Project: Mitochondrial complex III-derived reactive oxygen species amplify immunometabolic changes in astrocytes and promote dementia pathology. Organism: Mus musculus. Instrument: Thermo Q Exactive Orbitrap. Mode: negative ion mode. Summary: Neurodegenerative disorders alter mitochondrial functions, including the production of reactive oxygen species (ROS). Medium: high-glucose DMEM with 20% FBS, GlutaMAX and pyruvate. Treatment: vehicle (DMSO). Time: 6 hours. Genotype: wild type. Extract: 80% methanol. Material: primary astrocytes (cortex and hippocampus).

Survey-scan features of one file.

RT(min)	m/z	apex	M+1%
13.31	565.047	1.7e7	18
13.33	259.022	1.8e6	9
13.37	356.999	7.8e5	9
13.39	88.004	6.8e5	-
13.39	117.019	5.8e5	-
13.39	134.047	4.5e5	7
13.41	161.009	1.1e6	-
13.41	112.999	7.6e5	-
13.43	96.969	1.2e7	-
13.43	402.994	3.2e6	10
13.47	161.009	1.4e6	6
13.51	334.879	9.9e5	-
13.53	176.936	3.6e6	-
13.53	246.062	1.6e6	10
13.56	314.905	6.9e5	-
13.60	254.913	1.9e6	-
13.60	152.986	1.1e6	3
13.62	175.036	2.1e6	6
13.62	132.030	8.8e5	4
13.62	274.872	4.8e5	-
13.70	155.002	1.3e6	-
13.75	402.010	6.8e5	11
13.77	305.068	2.3e6	23
13.79	611.144	3.3e6	24
13.83	146.046	5.6e5	6
13.85	184.985	7.6e6	4
13.85	282.962	9.7e5	5
13.89	155.002	1.3e6	-
14.02	259.013	6.9e5	7
14.09	96.969	6.4e6	-
14.15	155.002	1.3e6	-
14.17	353.004	5.0e5	9
14.20	216.928	7.1e5	-
14.26	168.981	1.3e6	-
14.26	194.906	1.2e6	-
14.30	78.959	8.0e5	-
14.30	244.952	4.8e5	-
14.35	96.969	1.5e7	-
14.35	194.946	1.4e7	-
14.35	176.936	6.1e6	-
14.35	166.975	4.0e6	3
14.35	133.014	3.5e6	-
14.35	194.936	3.2e6	-
14.35	292.923	2.3e6	-
14.35	141.017	2.2e6	-
14.35	146.046	6.4e5	-
14.35	179.056	6.1e5	-
14.35	239.077	5.2e5	-
14.39	264.942	6.3e6	3
14.41	176.926	9.1e5	-
14.45	251.961	2.0e6	21
14.45	564.951	9.2e5	28
14.47	482.961	1.4e6	11
14.47	155.002	1.3e6	-
14.47	281.972	1.2e6	23
14.49	194.927	3.4e7	0
14.49	96.960	1.3e7	0
14.49	174.937	1.4e6	-
14.52	216.909	1.4e6	-
14.52	196.885	8.2e5	-
14.52	195.927	5.4e5	-
14.62	288.987	5.5e5	8
14.69	281.480	1.2e6	28
14.73	481.977	5.2e5	11
14.77	294.993	8.1e5	6
14.79	191.019	5.9e7	7
14.79	201.025	3.3e6	-
14.81	111.009	1.7e6	6
14.81	273.010	1.2e6	15
14.85	96.969	4.1e6	-
14.85	119.035	3.0e6	-
14.85	338.988	2.0e6	7
14.88	155.002	1.3e6	-
14.90	173.009	5.6e6	7
14.90	129.019	2.2e6	5
15.09	194.946	1.2e6	-
15.09	176.936	4.6e5	-
15.13	216.928	4.6e5	-
15.20	174.947	8.5e5	-
15.33	464.097	2.5e6	19
15.33	306.076	5.8e5	11
15.35	216.981	5.5e5	8
15.46	271.472	7.0e5	21
15.58	145.098	4.6e6	-
15.67	145.098	8.2e6	-
15.75	145.098	9.8e6	7
15.77	579.026	1.3e6	18
16.01	233.030	1.1e6	9
16.03	145.014	5.2e5	5
16.09	171.030	4.8e5	8
16.15	155.002	1.3e6	-
16.22	174.107	5.9e5	-
16.26	131.082	6.6e5	6
16.28	173.104	8.7e6	-
16.28	155.002	1.4e6	-
16.28	271.081	5.0e5	-
16.30	255.107	5.3e5	9
16.77	96.969	2.0e6	-
16.86	320.062	6.9e6	12
16.86	302.051	2.0e6	12
16.86	155.002	1.2e6	-
16.94	194.906	5.5e6	-
16.94	272.883	9.7e5	-
16.94	195.906	9.3e5	8
17.03	116.928	3.0e6	-
17.03	155.002	1.3e6	-
17.16	203.023	4.7e5	-
17.27	178.972	5.9e5	-
17.40	124.040	5.1e5	-
17.44	221.024	9.1e5	-
